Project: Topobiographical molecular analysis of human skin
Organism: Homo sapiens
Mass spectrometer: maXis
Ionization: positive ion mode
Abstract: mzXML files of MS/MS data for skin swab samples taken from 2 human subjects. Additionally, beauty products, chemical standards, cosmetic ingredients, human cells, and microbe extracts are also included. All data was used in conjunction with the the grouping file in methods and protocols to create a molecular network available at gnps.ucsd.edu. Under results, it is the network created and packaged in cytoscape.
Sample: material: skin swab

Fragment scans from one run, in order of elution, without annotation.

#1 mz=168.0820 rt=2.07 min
<m_z>154.0306 150.1209 149.1151 141.0510 131.1040 126.0279 125.0557 118.0424 117.0872 111.0068</m_z>
<I>0.10 0.25 1.00 0.14 0.21 0.17 0.15 0.11 0.14 0.23</I>

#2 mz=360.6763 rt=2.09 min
<m_z>356.6806 343.1524 181.0480 171.0978 167.0658 164.0753 163.0732 159.1139 106.0354 105.0326</m_z>
<I>0.03 0.13 0.07 0.06 0.08 0.16 1.00 0.03 0.05 0.35</I>

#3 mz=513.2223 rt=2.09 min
<m_z>376.0448 366.1389 365.1341 352.0287 283.0231 256.1655 234.0953 233.0744 171.0984 163.0745</m_z>
<I>0.05 0.35 1.00 0.05 0.05 0.05 0.05 0.06 0.13 0.06</I>

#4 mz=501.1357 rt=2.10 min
<m_z>498.6629 498.1343 492.2678 481.3018 338.1098 333.1163 271.1201 255.0752 137.0587 122.0701</m_z>
<I>0.52 0.65 0.60 0.54 0.85 0.65 0.65 0.52 1.00 0.50</I>

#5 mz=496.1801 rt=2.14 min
<m_z>347.1276 337.1015 281.0969 227.0893 209.0763 186.0816 185.0780 154.0589 137.0621 133.0472</m_z>
<I>0.22 0.19 0.13 0.21 0.22 0.13 1.00 0.12 0.12 0.16</I>

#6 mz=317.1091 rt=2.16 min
<m_z>263.0874 209.0794 197.0794 194.0565 185.0801 177.0892 171.0961 150.0610 149.0574 105.0324</m_z>
<I>0.12 0.12 0.11 0.17 0.07 0.34 0.62 0.13 1.00 0.28</I>

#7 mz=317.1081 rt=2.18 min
<m_z>263.0884 227.0888 209.0784 194.0553 177.0890 171.0982 151.0667 150.0610 149.0578 105.0318</m_z>
<I>0.15 0.19 0.13 0.24 0.33 0.26 0.11 0.38 1.00 0.49</I>

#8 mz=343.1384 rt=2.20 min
<m_z>327.1998 271.1068 268.0677 239.1452 177.0884 164.0773 163.0733 125.0579 106.0351 105.0311</m_z>
<I>0.05 0.04 0.03 0.04 0.03 0.24 1.00 0.04 0.05 0.54</I>

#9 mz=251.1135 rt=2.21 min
<m_z>217.1006 203.1428 200.0293 189.0739 168.1041 133.0615 129.0535 125.1313 118.9231 103.0744</m_z>
<I>0.89 0.60 0.58 0.64 0.80 0.58 1.00 0.64 0.60 0.56</I>

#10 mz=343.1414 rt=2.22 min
<m_z>327.2014 283.0207 246.1463 216.0681 187.1014 164.0760 163.0729 133.0814 106.0359 105.0318</m_z>
<I>0.10 0.03 0.03 0.03 0.05 0.11 1.00 0.03 0.04 0.44</I>

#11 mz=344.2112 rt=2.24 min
<m_z>282.1772 215.0978 187.1085 185.0788 164.0768 163.0730 155.0314 153.0511 106.0348 105.0310</m_z>
<I>0.06 0.06 0.08 0.21 0.20 1.00 0.08 0.07 0.12 0.45</I>

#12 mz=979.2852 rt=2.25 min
<m_z>544.7286 523.2106 502.1581 501.1530 498.1469 344.9875 317.1251 317.0869 185.0764 153.0597</m_z>
<I>0.10 0.09 0.16 1.00 0.16 0.09 0.11 0.09 0.13 0.12</I>

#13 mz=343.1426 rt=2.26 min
<m_z>341.1589 327.1976 309.1880 187.1058 177.1116 164.0762 163.0739 106.0366 105.0314 89.0596</m_z>
<I>0.04 0.05 0.03 0.06 0.07 0.18 1.00 0.04 0.38 0.03</I>

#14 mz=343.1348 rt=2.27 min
<m_z>341.1964 327.1988 215.0983 187.1032 177.1104 164.0768 163.0735 133.0844 106.0351 105.0316</m_z>
<I>0.02 0.10 0.04 0.03 0.04 0.14 1.00 0.05 0.04 0.29</I>

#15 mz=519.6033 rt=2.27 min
<m_z>517.1856 514.2768 508.2619 507.4918 452.1747 448.9463 424.1372 337.1016 204.1470 130.0990</m_z>
<I>1.00 0.82 0.69 1.00 0.69 0.87 0.72 0.85 0.72 0.74</I>

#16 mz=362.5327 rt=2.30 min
<m_z>360.1676 359.9761 344.1537 343.1506 269.1298 164.0765 163.0739 143.1164 129.0964 105.0315</m_z>
<I>0.03 0.03 0.03 0.09 0.03 0.21 1.00 0.04 0.03 0.22</I>

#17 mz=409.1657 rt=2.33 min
<m_z>407.1827 347.1095 315.1208 298.1436 250.1392 209.0745 193.0833 183.0454 124.0372 109.0280</m_z>
<I>0.87 0.79 0.55 0.57 0.53 0.53 0.83 0.66 0.72 1.00</I>

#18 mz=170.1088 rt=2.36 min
<m_z>156.0990 153.1071 153.0863 152.1043 148.0590 142.0681 127.0978 124.1115 123.0772 111.0698</m_z>
<I>0.11 0.14 0.06 1.00 0.07 0.06 0.10 0.08 0.11 0.06</I>

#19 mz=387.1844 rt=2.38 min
<m_z>371.2227 208.1413 207.1358 189.1275 177.1104 163.1120 149.0936 133.0852 119.0827 113.0572</m_z>
<I>0.24 0.25 1.00 0.13 0.12 0.16 0.15 0.35 0.14 0.15</I>

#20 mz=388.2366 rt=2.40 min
<m_z>372.2291 371.2261 327.2000 207.1358 179.1446 149.0948 135.1129 133.0835 105.0684 95.0846</m_z>
<I>0.21 0.57 0.12 1.00 0.09 0.17 0.12 0.65 0.09 0.15</I>

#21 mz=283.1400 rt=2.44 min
<m_z>281.1316 266.1441 265.1368 260.0974 251.0731 169.0876 167.1380 165.0863 149.1327 103.0735</m_z>
<I>1.00 0.24 0.55 0.24 0.26 0.19 0.26 0.26 0.20 0.20</I>

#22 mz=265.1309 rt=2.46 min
<m_z>247.1312 227.0723 207.1035 201.1236 193.0855 187.1127 158.0712 119.0843 117.0686 111.0422</m_z>
<I>0.68 0.50 0.44 0.48 1.00 0.43 0.39 0.58 0.42 0.73</I>

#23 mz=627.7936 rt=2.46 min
<m_z>625.2102 480.2148 467.1874 365.1357 337.1979 313.1595 284.1524 283.1505 282.1406 265.1380</m_z>
<I>0.27 0.31 0.31 0.65 0.29 0.27 0.94 1.00 0.32 0.60</I>

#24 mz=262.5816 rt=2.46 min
<m_z>260.1867 260.0944 251.0856 247.1314 229.0458 218.0650 209.1542 155.1057 133.0661 131.0819</m_z>
<I>0.51 0.32 1.00 0.29 0.19 0.20 0.32 0.20 0.28 0.32</I>

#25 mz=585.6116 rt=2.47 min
<m_z>504.2688 481.7388 458.2216 283.1434 253.1020 229.1165 221.0733 163.0745 129.1011 110.0718</m_z>
<I>0.45 0.48 0.46 0.38 0.38 0.50 0.34 0.39 1.00 0.37</I>

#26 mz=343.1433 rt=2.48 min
<m_z>341.1943 246.1026 227.0942 203.1060 167.1003 164.0761 163.0729 106.0366 105.0317 92.0602</m_z>
<I>0.03 0.02 0.02 0.02 0.02 0.20 1.00 0.07 0.40 0.02</I>

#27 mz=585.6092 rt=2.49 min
<m_z>553.2004 446.2629 365.1266 337.1013 269.1299 243.1145 184.0583 181.0498 130.1036 129.0997</m_z>
<I>0.49 0.48 0.57 0.52 0.48 0.54 0.51 1.00 0.67 0.68</I>

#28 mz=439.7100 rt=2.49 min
<m_z>438.1343 437.2318 435.2263 434.9754 408.7050 239.1535 209.1122 142.0137 129.0996 115.0397</m_z>
<I>0.09 1.00 0.13 0.15 0.08 0.08 0.08 0.08 0.11 0.09</I>

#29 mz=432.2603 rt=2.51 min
<m_z>417.2581 416.2552 415.2508 371.2215 327.1963 265.1609 221.1348 177.1084 175.0965 133.0832</m_z>
<I>0.11 0.34 1.00 0.13 0.08 0.10 0.20 0.21 0.11 0.22</I>

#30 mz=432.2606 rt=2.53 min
<m_z>416.2556 415.2508 386.1784 371.2269 327.1980 303.0828 265.1617 177.1091 163.0730 133.0832</m_z>
<I>0.53 1.00 0.10 0.17 0.09 0.12 0.10 0.34 0.10 0.43</I>

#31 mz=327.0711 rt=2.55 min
<m_z>325.1608 285.2751 267.2614 226.1763 190.0593 177.1281 177.0527 175.0375 147.0408 123.0415</m_z>
<I>0.49 0.39 0.38 0.40 0.34 0.31 0.48 1.00 0.82 0.36</I>

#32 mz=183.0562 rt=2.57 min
<m_z>170.0561 156.0704 155.0690 153.0539 140.0455 125.0573 124.0471 123.0428 109.0613 95.0469</m_z>
<I>0.32 0.11 0.73 0.27 0.42 0.24 0.12 1.00 0.09 0.19</I>

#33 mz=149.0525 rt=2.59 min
<m_z>147.1147 131.0806 119.0901 105.0318</m_z>
<I>0.12 0.12 0.20 1.00</I>

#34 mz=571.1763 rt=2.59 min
<m_z>365.1268 343.1004 337.1008 325.0851 283.1468 241.0650 182.0503 181.0467 167.0669 155.0686</m_z>
<I>0.24 0.41 0.44 0.21 0.14 0.14 0.27 1.00 0.32 0.14</I>

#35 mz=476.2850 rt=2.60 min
<m_z>461.2820 460.2802 459.2776 353.2069 265.1331 228.0690 221.1356 207.1035 177.1085 133.0845</m_z>
<I>0.11 0.18 1.00 0.06 0.07 0.06 0.07 0.06 0.21 0.16</I>

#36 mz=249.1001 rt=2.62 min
<m_z>231.0988 219.1001 204.0747 187.0737 159.0779 155.0548 145.0607 144.0536 131.0827 115.0543</m_z>
<I>0.37 0.35 0.27 1.00 0.42 0.32 0.30 0.26 0.37 0.42</I>

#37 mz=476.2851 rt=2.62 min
<m_z>461.2743 460.2814 459.2773 415.2648 415.2543 371.2194 327.1999 177.1078 133.0839 110.9777</m_z>
<I>0.09 0.32 1.00 0.12 0.09 0.12 0.11 0.16 0.26 0.08</I>

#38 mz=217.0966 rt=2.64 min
<m_z>201.0878 199.0946 197.0097 189.0916 174.0824 173.0789 157.0606 155.0684 129.0521 111.0423</m_z>
<I>0.06 0.08 0.07 0.12 0.07 1.00 0.06 0.94 0.17 0.41</I>

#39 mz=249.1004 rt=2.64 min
<m_z>231.0999 204.0759 189.0887 187.0730 159.0794 141.0680 129.0678 128.0609 116.0592 115.0521</m_z>
<I>0.45 0.45 0.65 1.00 0.83 0.65 0.50 0.78 0.46 0.85</I>

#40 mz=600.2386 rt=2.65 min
<m_z>365.1334 268.1239 267.1204 251.1231 250.1142 249.1106 204.0751 187.0736 159.0791 129.0680</m_z>
<I>0.05 0.12 0.45 0.07 0.11 1.00 0.08 0.05 0.06 0.05</I>

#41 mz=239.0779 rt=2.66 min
<m_z>237.1057 223.1072 221.1497 220.1013 219.0995 202.1134 189.0866 133.0992 115.0508 105.0313</m_z>
<I>0.29 0.36 0.39 0.64 1.00 0.55 0.60 0.32 0.43 0.48</I>

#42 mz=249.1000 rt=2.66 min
<m_z>247.0817 233.1159 219.0710 204.0760 187.0738 143.0495 141.0707 131.0835 116.0609 115.0520</m_z>
<I>0.62 0.80 0.51 0.83 0.89 0.68 0.80 0.51 1.00 0.83</I>

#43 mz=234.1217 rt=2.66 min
<m_z>218.1097 217.1046 201.1103 199.0958 173.0795 156.0754 155.0681 129.0520 111.0414 102.0600</m_z>
<I>0.10 1.00 0.24 0.04 0.32 0.06 0.12 0.10 0.11 0.03</I>

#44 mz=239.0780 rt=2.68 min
<m_z>237.1096 202.1123 201.1069 184.1041 179.1101 163.0725 131.9720 130.0576 125.0979 105.0297</m_z>
<I>0.63 0.72 0.65 0.46 0.56 1.00 0.47 0.56 0.53 0.86</I>

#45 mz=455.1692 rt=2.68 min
<m_z>241.1015 240.0900 239.0869</m_z>
<I>0.22 0.11 1.00</I>

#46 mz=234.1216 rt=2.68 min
<m_z>218.1078 217.1056 201.1098 199.0928 173.0781 155.0686 129.0517 111.0412 105.0318 101.0573</m_z>
<I>0.13 1.00 0.36 0.07 0.35 0.19 0.15 0.22 0.04 0.04</I>

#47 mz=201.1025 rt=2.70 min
<m_z>199.1281 183.0981 172.1304 165.0943 129.0522 112.0453 111.0423 110.0998 102.0600 101.0574</m_z>
<I>0.46 0.13 0.18 0.09 1.00 0.09 0.86 0.06 0.09 0.30</I>

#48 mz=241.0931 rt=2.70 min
<m_z>239.0864 199.0621 170.0845 163.0761 155.0637 125.0957 124.0838 113.0588 105.0335 95.0834</m_z>
<I>1.00 0.05 0.06 0.05 0.05 0.05 0.05 0.05 0.17 0.08</I>

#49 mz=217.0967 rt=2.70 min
<m_z>202.1184 201.1103 199.0957 174.0831 173.0781 155.0676 129.0532 111.0421 105.0320 101.0572</m_z>
<I>0.11 0.70 0.11 0.13 0.98 0.56 0.57 1.00 0.12 0.27</I>

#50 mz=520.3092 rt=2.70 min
<m_z>504.3085 503.3029 375.9214 327.1951 282.0739 266.1644 257.1328 219.0957 177.1107 133.0836</m_z>
<I>0.49 1.00 0.11 0.13 0.10 0.15 0.12 0.16 0.31 0.36</I>

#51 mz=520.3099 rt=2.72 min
<m_z>504.3069 503.3026 498.4929 459.2710 353.2168 221.1331 219.0988 177.1127 175.0948 133.0826</m_z>
<I>0.27 1.00 0.12 0.09 0.08 0.13 0.10 0.19 0.10 0.22</I>

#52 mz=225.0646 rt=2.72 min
<m_z>223.1270 209.1543 208.0629 207.0630 192.0388 175.0375 147.0432 133.0959 119.0472 115.0526</m_z>
<I>0.10 0.11 0.13 1.00 0.13 0.31 0.19 0.10 0.10 0.11</I>

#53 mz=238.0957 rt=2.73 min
<m_z>220.0923 219.0977 193.1005 192.1004 166.0830 164.0807 163.0708 121.0828 120.0786 105.0288</m_z>
<I>0.08 0.12 0.11 0.60 0.25 0.08 0.25 0.14 1.00 0.12</I>

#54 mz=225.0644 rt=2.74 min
<m_z>209.1513 208.0649 207.0641 192.0392 176.0408 175.0370 151.1064 149.0213 119.0484 105.0317</m_z>
<I>0.07 0.16 1.00 0.11 0.10 0.53 0.07 0.06 0.09 0.06</I>

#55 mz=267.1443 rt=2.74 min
<m_z>265.1385 265.0984 265.0717 249.1040 231.1449 178.9985 162.1011 147.0657 111.0804 99.0418</m_z>
<I>1.00 0.88 0.25 0.42 0.27 0.37 0.23 0.23 0.25 0.25</I>

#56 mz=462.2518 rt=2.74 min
<m_z>411.2178 410.2302 409.2238 279.1241 235.0992 201.1247 191.0704 170.0793 147.0442 145.0664</m_z>
<I>0.14 0.26 1.00 0.19 0.35 0.11 0.35 0.14 0.75 0.17</I>

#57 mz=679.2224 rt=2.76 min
<m_z>568.1774 523.1613 366.1389 365.1328 338.1593 338.1028 337.1024 231.0965 163.0770 137.0563</m_z>
<I>0.03 0.03 0.26 1.00 0.03 0.13 0.65 0.03 0.04 0.03</I>

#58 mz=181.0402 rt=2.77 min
<m_z>161.9998 159.9641 157.9744 154.0577 153.0520 147.0424 141.9554 121.0983 120.0597 93.0702</m_z>
<I>0.23 0.22 0.23 0.22 1.00 0.34 0.28 0.35 0.21 0.24</I>

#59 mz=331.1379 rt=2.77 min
<m_z>311.1272 287.1238 285.1062 255.0995 195.0817 189.0916 151.0738 150.0617 149.0575 105.0317</m_z>
<I>0.17 0.26 0.11 0.14 0.12 0.17 0.13 0.23 1.00 0.30</I>

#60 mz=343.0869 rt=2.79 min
<m_z>326.0945 325.0901 199.0579 182.0508 181.0479 164.0765 163.0738 155.0673 145.0449 105.0315</m_z>
<I>0.07 0.17 0.11 0.11 1.00 0.16 0.88 0.06 0.04 0.29</I>

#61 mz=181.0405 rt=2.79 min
<m_z>171.0625 153.0510 139.0769 138.0314 133.0614 125.0556 123.0065 108.0160 107.0820 97.0671</m_z>
<I>0.45 1.00 0.23 0.24 0.27 0.41 0.31 0.28 0.24 0.22</I>

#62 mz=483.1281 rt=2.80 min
<m_z>344.1039 343.1003 325.0888 283.0805 231.0617 199.0583 182.0519 181.0477 153.0535 151.0368</m_z>
<I>0.07 0.11 0.10 0.06 0.15 0.10 0.07 1.00 0.10 0.06</I>

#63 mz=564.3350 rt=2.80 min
<m_z>548.3317 547.3306 371.2320 365.1345 337.0977 265.1616 251.1198 221.1351 177.1097 133.0833</m_z>
<I>0.48 1.00 0.17 0.27 0.21 0.18 0.21 0.17 0.15 0.35</I>

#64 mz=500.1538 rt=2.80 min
<m_z>343.0992 337.1025 325.0873 283.1447 261.1059 199.0576 182.0513 181.0471 177.0869 153.0519</m_z>
<I>0.71 0.11 0.13 0.11 0.10 0.24 0.18 1.00 0.13 0.11</I>

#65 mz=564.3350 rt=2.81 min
<m_z>548.3278 547.3289 365.1342 337.0986 323.1459 249.1090 177.1110 134.0862 133.0850 129.1031</m_z>
<I>0.19 1.00 0.28 0.37 0.28 0.28 0.22 0.15 0.30 0.16</I>

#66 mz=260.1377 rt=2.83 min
<m_z>245.1416 209.1544 207.1326 189.1231 189.0644 160.0593 145.0491 125.0953 119.0342 106.0376</m_z>
<I>0.55 0.56 0.58 0.45 0.63 1.00 0.42 0.55 0.65 0.51</I>

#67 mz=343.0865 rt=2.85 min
<m_z>341.2550 325.0851 312.0793 181.0465 164.0757 163.0736 153.0537 140.0449 106.0340 105.0317</m_z>
<I>0.05 0.08 0.03 0.31 0.13 1.00 0.03 0.05 0.05 0.47</I>

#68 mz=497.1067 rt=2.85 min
<m_z>343.1023 338.1077 337.1025 325.0885 200.0625 199.0583 182.0515 181.0482 153.0524 140.0433</m_z>
<I>0.27 0.07 0.21 0.16 0.06 0.13 0.07 1.00 0.12 0.08</I>

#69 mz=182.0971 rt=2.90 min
<m_z>180.1602 180.0707 175.0610 164.1335 163.1313 154.0725 113.0257 107.0690</m_z>
<I>0.02 0.02 0.04 0.10 1.00 0.04 0.03 0.15</I>

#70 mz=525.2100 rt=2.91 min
<m_z>366.1342 365.1328 345.1738 327.1555 295.1324 267.1537 181.0476 163.0761 138.0660 137.0577</m_z>
<I>0.23 1.00 0.09 0.28 0.10 0.11 0.12 0.11 0.09 0.22</I>

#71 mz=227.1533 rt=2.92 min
<m_z>209.1517 191.1415 171.1008 169.1233 151.1102 133.0978 127.1088 125.0941 123.0797 109.0991</m_z>
<I>1.00 0.32 0.14 0.16 0.48 0.15 0.38 0.34 0.37 0.29</I>

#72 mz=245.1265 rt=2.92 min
<m_z>227.1253 219.0856 190.1181 189.1101 172.1045 171.0990 153.0888 135.0788 125.0943 97.0999</m_z>
<I>0.84 0.14 0.17 0.67 0.24 0.87 0.22 0.19 1.00 0.30</I>

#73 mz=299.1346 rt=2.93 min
<m_z>297.2218 257.2457 177.0890 165.0754 147.0647 136.0814 135.0782 129.0528 111.0419 107.0846</m_z>
<I>0.16 0.25 0.33 0.17 0.23 0.22 1.00 0.60 0.29 0.40</I>

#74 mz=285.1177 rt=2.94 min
<m_z>283.1497 225.1470 217.1127 209.1125 205.1142 189.0658 183.1048 180.0934 137.0937 95.0852</m_z>
<I>1.00 0.60 0.67 0.64 0.81 0.64 0.60 0.60 0.83 0.57</I>

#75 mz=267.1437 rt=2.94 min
<m_z>265.1948 265.1393 228.1245 219.0899 189.0849 155.0563 139.1105 127.0794 117.0917 107.0847</m_z>
<I>0.31 1.00 0.28 0.30 0.26 0.27 0.27 0.29 0.28 0.27</I>

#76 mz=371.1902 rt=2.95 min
<m_z>210.1544 209.1495 192.1444 191.1410 149.1297 137.0943 135.0781 133.0993 121.0982 105.0678</m_z>
<I>0.10 0.32 0.14 1.00 0.12 0.56 0.12 0.95 0.24 0.10</I>

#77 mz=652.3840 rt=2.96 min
<m_z>635.3825 366.1283 357.1800 342.1870 339.1015 338.1073 337.1020 309.1653 177.1069 133.0816</m_z>
<I>0.16 0.05 0.04 0.04 0.05 0.14 1.00 0.06 0.06 0.09</I>

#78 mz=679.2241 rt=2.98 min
<m_z>600.7018 367.1379 366.1366 365.1870 365.1327 339.1070 338.1071 337.1010 285.1145 189.9907</m_z>
<I>0.06 0.03 0.37 0.06 1.00 0.04 0.17 0.63 0.04 0.03</I>

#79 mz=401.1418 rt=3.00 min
<m_z>383.1453 351.1177 331.1173 330.1063 272.1476 247.0933 219.0793 217.0825 208.0506 167.0678</m_z>
<I>1.00 0.62 0.39 0.44 0.39 0.31 0.30 0.89 0.32 0.55</I>

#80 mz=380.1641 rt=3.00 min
<m_z>250.1405 249.1398 248.1372 195.1193 190.0511 175.1017 150.0646 149.0542 122.0700 121.0595</m_z>
<I>0.06 0.12 1.00 0.05 0.04 0.04 0.25 0.12 0.04 0.06</I>

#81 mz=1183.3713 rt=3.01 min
<m_z>605.2082 604.2068 603.2009 600.2430 598.2517 441.1500 440.1464 419.1715 265.1033 205.0844</m_z>
<I>0.07 0.25 1.00 0.04 0.06 0.05 0.04 0.06 0.07 0.05</I>

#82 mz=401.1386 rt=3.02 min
<m_z>399.1860 383.1576 331.1133 239.0819 217.0809 212.0937 211.0914 163.0723 153.0145 105.0349</m_z>
<I>0.12 0.19 0.15 0.12 0.18 0.20 1.00 0.12 0.11 0.13</I>

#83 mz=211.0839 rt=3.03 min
<m_z>193.0839 153.0905 151.1106 149.0568 135.1141 111.0782 107.0826 105.0672 105.0310 99.0437</m_z>
<I>0.28 0.39 0.36 0.89 0.56 0.31 0.37 0.32 1.00 0.39</I>

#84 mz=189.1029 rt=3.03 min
<m_z>172.1031 171.1000 154.0980 153.0890 143.1056 135.0783 126.0997 125.0945 107.0827 97.0993</m_z>
<I>0.08 0.32 0.07 0.11 0.14 0.05 0.10 1.00 0.09 0.12</I>

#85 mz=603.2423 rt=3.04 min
<m_z>600.2841 416.1615 415.1612 365.1335 263.0749 245.0684 228.0594 227.0563 209.0452 191.0367</m_z>
<I>0.07 0.18 1.00 0.08 0.19 0.38 0.08 0.28 0.18 0.10</I>

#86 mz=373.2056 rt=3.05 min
<m_z>212.1698 211.1675 194.1589 193.1563 179.0657 175.1466 135.1155 133.0994 119.0836 109.0995</m_z>
<I>0.08 1.00 0.08 0.43 0.06 0.14 0.22 0.05 0.12 0.19</I>

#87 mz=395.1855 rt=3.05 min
<m_z>393.2149 393.1812 380.3285 377.3170 280.1039 274.1696 268.0938 251.0836 244.1106 177.0937</m_z>
<I>0.62 0.97 0.65 0.90 0.70 0.60 0.60 0.60 0.72 1.00</I>

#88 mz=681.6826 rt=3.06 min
<m_z>367.1938 367.1369 366.1364 365.1331 339.1064 338.1077 337.1029 204.1311 186.1195 143.1185</m_z>
<I>0.03 0.06 0.41 1.00 0.03 0.14 0.64 0.05 0.04 0.03</I>

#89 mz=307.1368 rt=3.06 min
<m_z>305.2089 305.1350 305.0977 247.0892 223.1269 201.0739 165.1579 147.1147 108.0525 105.0288</m_z>
<I>0.44 1.00 0.46 0.49 0.44 0.41 0.42 0.42 0.39 0.42</I>

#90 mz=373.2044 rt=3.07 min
<m_z>219.0606 212.1709 211.1671 209.1485 193.1575 176.1451 175.1463 135.1135 133.0835 109.1008</m_z>
<I>0.08 0.14 1.00 0.09 0.32 0.08 0.17 0.31 0.09 0.17</I>

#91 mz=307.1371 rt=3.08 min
<m_z>305.1380 288.0622 271.1591 252.1684 247.0787 245.1144 191.1407 175.0701 168.0731 123.0649</m_z>
<I>1.00 0.56 0.66 0.88 0.71 0.61 0.59 0.83 0.68 0.56</I>

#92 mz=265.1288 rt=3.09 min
<m_z>263.1177 249.1488 249.1091 231.1412 231.0980 229.1400 210.1201 209.1161 159.0651 135.0780</m_z>
<I>0.63 0.47 0.61 0.55 0.78 0.56 0.55 1.00 0.41 0.63</I>

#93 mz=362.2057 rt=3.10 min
<m_z>360.2450 344.1599 343.1504 327.2050 167.0674 165.0812 164.0775 163.0733 106.0329 105.0320</m_z>
<I>0.05 0.06 0.13 0.04 0.04 0.05 0.10 1.00 0.03 0.26</I>

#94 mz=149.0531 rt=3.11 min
<m_z>133.0958 133.0087 131.0782 130.0015 107.0360 106.0351 106.0059 105.0323 104.0581 93.0337</m_z>
<I>0.17 0.19 0.15 0.15 0.13 0.28 0.15 1.00 0.13 0.18</I>

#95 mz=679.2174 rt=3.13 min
<m_z>630.3513 629.3412 367.1345 366.1861 366.1354 365.1339 338.1031 337.1023 335.1809 181.0442</m_z>
<I>0.02 0.04 0.02 0.03 0.33 1.00 0.06 0.57 0.02 0.03</I>

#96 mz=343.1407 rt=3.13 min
<m_z>341.1532 325.0921 199.0518 181.0466 175.1096 165.0808 164.0762 163.0730 106.0340 105.0312</m_z>
<I>0.10 0.04 0.04 0.08 0.03 0.04 0.13 1.00 0.07 0.49</I>

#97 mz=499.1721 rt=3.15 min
<m_z>497.2244 415.1488 338.1063 337.1006 261.1082 185.1124 174.1164 133.0816 111.0446 107.0468</m_z>
<I>0.27 0.22 0.37 1.00 0.23 0.22 0.23 0.21 0.21 0.28</I>

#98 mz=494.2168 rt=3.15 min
<m_z>316.1591 315.1586 298.1487 297.1453 283.1518 177.0910 165.0886 133.0628 107.0477 105.0700</m_z>
<I>0.15 1.00 0.22 0.85 0.10 0.13 0.11 0.40 0.68 0.16</I>

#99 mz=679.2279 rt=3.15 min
<m_z>582.5404 367.1434 366.1353 365.1332 339.1650 338.1048 337.1028 335.1852 319.1251 227.1719</m_z>
<I>0.03 0.07 0.28 1.00 0.03 0.13 0.55 0.05 0.03 0.03</I>

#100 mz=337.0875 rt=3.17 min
<m_z>335.1817 335.1376 295.2909 273.0447 236.1131 226.2260 225.1478 190.1140 188.1181 133.1027</m_z>
<I>1.00 0.16 0.18 0.15 0.17 0.15 0.14 0.15 0.14 0.15</I>

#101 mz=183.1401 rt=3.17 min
<m_z>181.0483 164.1348 157.1394 156.1369 154.1201 140.0469 125.0947 125.0590 123.0396 91.0557</m_z>
<I>0.11 0.06 0.16 1.00 0.06 0.07 0.06 0.06 0.06 0.06</I>

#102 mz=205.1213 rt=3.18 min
<m_z>196.1324 184.0854 180.0425 179.1201 178.1481 178.1178 167.0847 147.0664 147.0278 135.0779</m_z>
<I>0.11 0.09 0.11 0.20 0.10 1.00 0.10 0.12 0.12 0.16</I>

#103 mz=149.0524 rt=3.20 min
<m_z>106.0356 105.0321</m_z>
<I>0.14 1.00</I>

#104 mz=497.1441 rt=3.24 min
<m_z>314.0936 313.0896 295.0781 275.0894 185.0783 169.0471 153.0525 152.0401 151.0377 125.0580</m_z>
<I>0.05 0.30 0.15 0.05 0.32 0.29 0.08 0.11 1.00 0.05</I>

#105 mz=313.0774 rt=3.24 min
<m_z>297.1495 295.0751 279.1351 211.0694 177.0865 151.0363 150.0594 149.0568 129.0715 105.0316</m_z>
<I>0.10 0.21 0.16 0.10 0.11 0.22 0.17 1.00 0.07 0.33</I>

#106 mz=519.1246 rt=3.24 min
<m_z>498.4860 439.1222 398.1587 373.2391 339.1045 337.1007 249.1184 175.0833 126.0893 105.0318</m_z>
<I>0.80 0.82 0.51 0.44 0.53 1.00 0.49 0.44 0.44 0.44</I>

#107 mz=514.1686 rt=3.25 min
<m_z>425.1154 314.0924 313.0883 295.0762 185.0772 169.0461 154.0601 152.0401 151.0368 143.0176</m_z>
<I>0.13 0.11 0.47 0.16 0.22 0.49 0.15 0.15 1.00 0.12</I>

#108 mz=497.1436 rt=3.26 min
<m_z>337.1029 313.0885 295.0779 185.0792 170.0498 169.0480 153.0516 152.0383 151.0372 125.0576</m_z>
<I>0.08 0.27 0.12 0.23 0.05 0.20 0.10 0.08 1.00 0.05</I>

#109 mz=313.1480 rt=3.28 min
<m_z>301.0884 226.1184 209.1204 177.0891 150.0600 149.0583 135.0787 123.0428 106.0339 105.0320</m_z>
<I>0.04 0.04 0.04 0.09 0.05 1.00 0.04 0.04 0.05 0.17</I>

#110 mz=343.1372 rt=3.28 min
<m_z>341.2652 329.1958 307.1882 264.1227 239.1227 183.0995 164.0761 163.0734 106.0366 105.0321</m_z>
<I>0.03 0.04 0.04 0.03 0.03 0.03 0.20 1.00 0.03 0.35</I>

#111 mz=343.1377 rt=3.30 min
<m_z>341.1946 231.1720 187.0715 185.0820 165.0765 164.0769 163.0729 119.0900 106.0354 105.0319</m_z>
<I>0.04 0.03 0.03 0.04 0.03 0.14 1.00 0.04 0.12 0.66</I>

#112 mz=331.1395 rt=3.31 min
<m_z>313.1434 287.1238 285.1100 255.0999 165.0651 163.0745 151.0702 150.0629 149.0574 105.0318</m_z>
<I>0.06 0.12 0.06 0.10 0.06 0.07 0.12 0.08 1.00 0.27</I>

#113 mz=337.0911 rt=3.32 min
<m_z>335.2153 335.1801 303.1596 279.1223 257.0508 221.0750 209.0796 198.0435 193.0531 121.0595</m_z>
<I>0.24 1.00 0.28 0.24 0.20 0.17 0.17 0.17 0.18 0.18</I>

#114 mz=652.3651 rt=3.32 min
<m_z>366.1360 365.1325 339.1075 338.1058 337.1011 336.1895 313.2064 193.1194 183.0653 177.1069</m_z>
<I>0.08 0.12 0.13 0.37 1.00 0.06 0.08 0.07 0.07 0.07</I>

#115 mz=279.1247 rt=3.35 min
<m_z>238.0875 237.0855 233.1664 232.1689 219.0725 211.0718 199.0724 191.0830 178.0739 107.0443</m_z>
<I>0.40 0.83 0.36 0.52 0.28 1.00 0.30 0.28 0.30 0.30</I>

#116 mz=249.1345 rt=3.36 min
<m_z>232.0775 230.0489 227.1122 217.1185 209.0683 207.0635 201.1161 191.0646 161.0623 109.0384</m_z>
<I>0.71 0.98 0.62 0.67 1.00 0.76 0.62 0.81 1.00 0.62</I>

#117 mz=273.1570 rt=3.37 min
<m_z>271.0930 221.0636 202.1129 201.1094 183.1001 150.0624 149.0588 129.0540 111.0420 101.0599</m_z>
<I>0.19 0.12 0.12 1.00 0.14 0.23 0.29 0.75 0.54 0.12</I>

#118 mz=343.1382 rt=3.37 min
<m_z>324.1279 291.0519 290.0396 208.0992 164.0754 163.0744 147.1099 138.9809 106.0355 105.0314</m_z>
<I>0.03 0.03 0.03 0.03 0.12 1.00 0.04 0.04 0.06 0.33</I>
